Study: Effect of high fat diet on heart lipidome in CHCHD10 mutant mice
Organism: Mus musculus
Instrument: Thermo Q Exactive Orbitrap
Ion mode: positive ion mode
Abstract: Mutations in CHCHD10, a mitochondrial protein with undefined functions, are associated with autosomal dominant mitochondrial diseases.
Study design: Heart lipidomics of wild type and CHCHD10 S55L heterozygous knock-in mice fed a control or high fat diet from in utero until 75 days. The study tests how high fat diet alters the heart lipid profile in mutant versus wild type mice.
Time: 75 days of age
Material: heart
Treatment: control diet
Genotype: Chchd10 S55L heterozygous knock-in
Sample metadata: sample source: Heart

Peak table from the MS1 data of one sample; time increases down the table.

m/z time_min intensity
843.513 13.05 4.5e5
956.476 13.05 4.2e5
876.558 13.05 2.8e5
914.430 13.07 8.5e5
928.538 13.07 5.6e5
949.516 13.09 5.4e5
927.534 13.13 1.0e6
702.506 13.13 3.5e5
1169.714 13.15 4.8e5
1191.697 13.15 2.8e5
312.325 13.19 1.8e6
754.537 13.19 1.4e6
621.426 13.19 2.9e5
1153.719 13.25 7.1e5
1175.701 13.27 4.1e5
717.553 13.27 3.5e5
786.506 13.35 7.1e5
769.498 13.46 5.5e5
764.543 13.46 4.7e5
747.516 13.46 3.6e5
311.257 13.46 2.8e5
778.537 13.50 4.3e6
800.518 13.52 3.2e5
814.558 13.56 3.5e5
452.518 13.58 4.1e5
819.512 13.60 3.7e5
884.541 13.62 1.3e6
608.464 13.62 1.3e6
892.523 13.62 4.4e5
961.527 13.62 3.6e5
876.549 13.64 2.1e6
803.537 13.64 6.0e5
787.508 13.68 4.1e5
902.570 13.68 3.9e5
599.502 13.72 1.6e6
826.534 13.72 1.0e6
623.502 13.72 5.7e5
906.521 13.72 4.9e5
326.341 13.72 4.6e5
883.531 13.72 3.4e5
314.287 13.72 2.7e5
788.542 13.74 1.9e6
793.497 13.74 1.2e6
900.557 13.74 7.4e5
771.516 13.74 5.8e5
905.513 13.74 5.2e5
815.479 13.74 4.3e5
880.583 13.80 1.2e6
836.520 13.80 5.7e5
697.524 13.80 3.5e5
675.542 13.82 2.5e6
678.505 13.88 1.3e6
926.574 13.92 3.5e5
339.288 13.96 3.6e6
817.494 13.96 1.9e6
811.483 13.96 8.6e5
755.518 13.96 6.0e5
783.562 13.96 4.3e5
902.472 13.96 3.8e5
882.589 13.96 3.6e5
818.589 13.96 3.1e5
790.557 13.98 6.3e6
795.513 13.98 6.0e6
773.531 13.98 3.4e6
337.273 13.98 3.2e6
802.534 13.98 1.3e6
494.565 14.02 3.6e5
546.487 14.06 3.0e5
704.520 14.08 3.7e6
852.474 14.08 3.6e5
726.502 14.08 3.3e5
852.248 14.08 3.1e5
808.511 14.10 3.5e6
851.248 14.10 3.5e5
723.539 14.14 3.8e6
776.517 14.14 1.1e6
739.514 14.14 7.2e5
800.579 14.14 5.6e5
728.522 14.14 4.4e5
706.527 14.14 3.7e5
888.620 14.16 1.2e6
850.250 14.16 5.0e5
1022.506 14.16 3.5e5
973.503 14.16 3.5e5
953.500 14.18 1.1e6
856.508 14.18 8.0e5
986.676 14.18 4.1e5
788.517 14.18 3.3e5
937.526 14.20 5.0e6
920.536 14.20 1.9e6
853.052 14.20 1.4e6
910.506 14.20 1.1e6
768.553 14.20 1.1e6
836.528 14.20 7.2e5
914.520 14.20 7.1e5
849.542 14.20 3.8e5
931.506 14.20 3.6e5
932.494 14.20 3.3e5
982.510 14.20 3.2e5
1039.483 14.20 2.9e5
841.554 14.21 4.7e5
989.534 14.21 4.4e5
875.609 14.21 4.2e5
830.461 14.23 1.2e6
985.676 14.23 6.8e5
830.696 14.23 5.5e5
705.552 14.23 5.2e5
950.523 14.23 4.6e5
830.415 14.23 4.0e5
434.761 14.23 3.5e5
878.490 14.23 3.4e5
890.623 14.23 3.1e5
834.525 14.25 3.7e6
830.649 14.25 3.3e6
854.051 14.25 5.1e5
835.583 14.25 4.4e5
988.525 14.25 3.3e5
1039.630 14.25 3.1e5
822.526 14.25 3.0e5
830.633 14.27 2.5e6
786.599 14.27 1.1e6
874.604 14.27 7.3e5
549.487 14.27 3.1e5
814.557 14.29 3.9e5
826.591 14.29 2.8e5
831.676 14.31 3.9e5
736.490 14.33 7.3e5
971.484 14.33 2.9e5
919.468 14.35 4.3e5
988.473 14.35 4.3e5
313.273 14.35 3.2e5
903.494 14.37 2.3e6
897.484 14.37 2.1e6
818.508 14.37 7.8e5
774.565 14.37 5.7e5
965.463 14.37 3.7e5
802.534 14.39 2.9e6
915.450 14.41 3.5e5
738.505 14.43 1.2e6
802.591 14.43 3.8e5
812.520 14.45 3.4e6
760.487 14.45 3.1e5
930.603 14.47 4.2e5
1014.488 14.47 3.4e5
727.573 14.47 3.0e5
742.537 14.49 3.2e5
991.481 14.49 3.0e5
923.499 14.51 2.2e6
929.510 14.51 2.1e6
770.510 14.51 5.5e5
846.530 14.51 4.0e5
941.466 14.51 3.0e5
945.485 14.53 3.9e5
823.546 14.53 2.9e5
840.573 14.55 1.0e6
826.534 14.55 6.9e5
906.598 14.55 6.4e5
910.539 14.55 5.4e5
387.288 14.55 3.1e5
752.518 14.56 3.6e6
784.486 14.56 2.5e6
800.460 14.56 6.1e5
821.530 14.56 3.3e5
880.583 14.58 4.4e6
768.492 14.58 9.5e5
837.496 14.60 4.3e5
834.600 14.60 3.8e5
816.575 14.60 3.4e5
928.588 14.60 3.1e5
429.372 14.70 2.8e6
879.494 14.72 1.1e6
792.552 14.74 4.9e6
857.515 14.74 4.2e6
784.512 14.74 1.5e6
873.482 14.74 5.8e5
575.502 14.76 6.1e6
835.530 14.76 3.0e6
704.521 14.76 2.7e6
863.511 14.80 9.4e5
788.557 14.80 8.4e5
814.602 14.80 3.0e5
794.508 14.82 2.0e6
833.510 14.82 3.4e5
738.646 14.82 3.3e5
613.271 14.82 3.2e5
864.618 14.84 1.0e6
804.045 14.84 8.0e5
890.521 14.84 7.2e5
894.539 14.84 3.6e5
948.502 14.84 3.2e5
528.497 14.84 3.0e5
896.535 14.86 1.6e6
886.507 14.86 7.9e5
837.540 14.86 6.5e5
756.496 14.86 6.4e5
850.608 14.86 5.9e5
686.180 14.86 5.4e5
809.681 14.86 4.4e5
826.043 14.86 3.6e5
422.761 14.86 3.1e5
793.053 14.86 2.8e5
810.526 14.88 2.6e6
829.052 14.88 1.5e6
817.559 14.88 5.8e5
961.674 14.88 4.9e5
687.182 14.88 4.0e5
789.560 14.88 3.9e5
908.489 14.88 3.5e5
688.179 14.88 2.9e5
913.526 14.90 3.4e6
905.507 14.90 7.0e5
832.509 14.90 6.3e5
786.596 14.90 4.4e5
930.505 14.90 3.7e5
601.518 14.92 7.1e6
883.529 14.92 4.2e6
861.545 14.92 3.6e6
899.497 14.92 7.0e5
865.625 14.92 6.6e5
734.569 14.92 4.8e5
1015.483 14.92 4.0e5
965.540 14.92 3.4e5
958.502 14.92 3.1e5
964.522 14.92 2.7e5
784.587 14.96 6.4e5
549.487 14.96 5.9e5
825.537 14.96 3.6e5
764.558 14.99 2.2e6
818.565 14.99 2.1e6
712.489 14.99 4.2e5
870.539 15.01 9.5e5
854.565 15.03 3.8e6
818.508 15.03 1.5e6
600.505 15.03 4.4e5
939.541 15.03 3.8e5
802.534 15.05 5.7e6
826.476 15.05 2.4e6
887.511 15.05 6.7e5
647.501 15.05 5.5e5
769.497 15.05 4.8e5
917.461 15.05 3.3e5
900.469 15.05 2.8e5
832.483 15.07 1.7e6
792.516 15.07 1.4e6
626.214 15.07 1.1e6
721.585 15.07 7.6e5
367.376 15.07 4.1e5
464.445 15.09 1.7e6
504.438 15.09 1.1e6
482.456 15.09 7.2e5
692.521 15.09 6.2e5
814.496 15.09 4.5e5
766.536 15.09 3.2e5
848.457 15.09 2.7e5
366.372 15.13 1.5e6
727.513 15.13 4.4e5
722.587 15.13 4.3e5
760.512 15.15 3.4e6
711.540 15.15 2.3e6
1103.678 15.17 4.8e5
760.486 15.21 1.5e6
886.554 15.23 8.9e5
862.508 15.23 6.9e5
447.346 15.23 4.2e5
941.535 15.23 2.9e5
889.526 15.25 3.9e6
840.623 15.25 1.0e6
340.357 15.25 4.6e5
640.586 15.25 3.1e5
872.534 15.27 1.9e6
786.528 15.27 1.5e6
802.044 15.27 1.0e6
791.575 15.29 1.0e6
814.573 15.31 4.3e6
805.050 15.31 2.8e6
1184.841 15.31 1.2e6
810.601 15.31 1.1e6
937.677 15.31 1.0e6
866.521 15.31 9.2e5
868.530 15.31 7.9e5
852.557 15.32 4.9e6
718.538 15.32 1.5e6
1195.329 15.32 1.4e6
569.541 15.32 1.0e6
863.556 15.32 6.9e5
410.761 15.32 6.3e5
884.491 15.32 5.7e5
738.537 15.32 4.9e5
801.538 15.34 1.1e6
846.597 15.34 6.8e5
782.627 15.36 7.1e6
782.665 15.36 3.7e6
762.508 15.36 1.7e6
793.559 15.36 1.4e6
782.707 15.36 1.1e6
874.543 15.36 1.0e6
905.503 15.36 9.3e5
1184.339 15.36 9.3e5
867.520 15.36 4.7e5
878.573 15.38 5.1e6
787.580 15.38 7.9e5
792.549 15.38 7.0e5
328.303 15.38 6.8e5
719.540 15.38 4.9e5
862.508 15.38 4.6e5
601.518 15.40 6.3e6
826.601 15.40 7.9e5
902.528 15.40 3.6e5
861.546 15.42 2.3e6
883.532 15.42 2.2e6
841.624 15.42 8.3e5
763.511 15.42 7.0e5
844.582 15.42 3.1e5
688.489 15.44 1.2e6
938.680 15.44 5.3e5
533.402 15.44 5.0e5
760.584 15.44 3.1e5
785.468 15.48 9.7e5
863.511 15.48 5.8e5
724.630 15.48 5.7e5
704.522 15.48 5.1e5
838.534 15.48 4.8e5
664.527 15.48 4.5e5
908.534 15.48 4.4e5
651.533 15.48 3.1e5
842.623 15.48 3.0e5
836.541 15.48 3.0e5
899.502 15.48 2.9e5
769.499 15.50 5.5e6
747.517 15.50 4.2e6
882.599 15.50 3.8e6
720.496 15.50 1.5e6
791.478 15.50 1.0e6
569.363 15.50 7.2e5
633.530 15.50 4.9e5
911.553 15.50 4.8e5
1024.674 15.50 4.3e5
991.636 15.50 3.1e5
904.589 15.52 4.6e6
715.575 15.52 7.3e5
1046.659 15.52 6.6e5
618.511 15.52 6.6e5
313.273 15.52 6.0e5
931.528 15.52 5.0e5
925.518 15.52 4.8e5
928.592 15.52 3.7e5
627.534 15.54 3.7e6
887.562 15.54 1.9e6
741.555 15.54 1.3e6
742.475 15.54 4.4e5
794.534 15.54 4.1e5
909.545 15.56 2.4e6
553.389 15.56 2.3e6
1197.745 15.56 9.8e5
895.529 15.58 1.7e6
632.528 15.58 1.0e6
576.466 15.58 8.1e5
1167.703 15.58 7.2e5
911.501 15.58 3.6e5
890.573 15.60 2.9e6
613.518 15.60 2.2e6
790.559 15.60 2.1e6
917.510 15.60 4.4e5
1047.659 15.60 3.8e5
589.461 15.60 3.7e5
795.512 15.62 1.5e6
873.545 15.62 1.4e6
554.392 15.62 7.6e5
773.533 15.62 7.3e5
585.358 15.62 3.7e5
604.497 15.62 3.1e5
788.557 15.64 1.8e6
564.428 15.64 1.2e6
569.384 15.64 6.0e5
575.445 15.64 6.0e5
728.603 15.64 5.4e5
750.505 15.64 3.9e5
822.597 15.64 3.6e5
592.461 15.64 3.1e5
794.567 15.65 4.8e6
1181.751 15.65 3.2e6
816.588 15.65 3.0e6
814.537 15.65 2.6e6
736.488 15.67 1.8e6
752.462 15.67 4.4e5
810.530 15.69 1.4e6
429.372 15.69 3.6e5
777.536 15.71 5.3e6
786.501 15.71 4.7e6
740.558 15.71 1.9e6
809.487 15.71 3.8e5
639.534 15.71 3.2e5
880.581 15.73 1.4e6
802.477 15.73 1.4e6
799.518 15.73 8.1e5
756.610 15.73 4.0e5
916.590 15.73 3.7e5
750.563 15.73 3.0e5
793.508 15.75 8.2e5
876.666 15.75 2.9e5
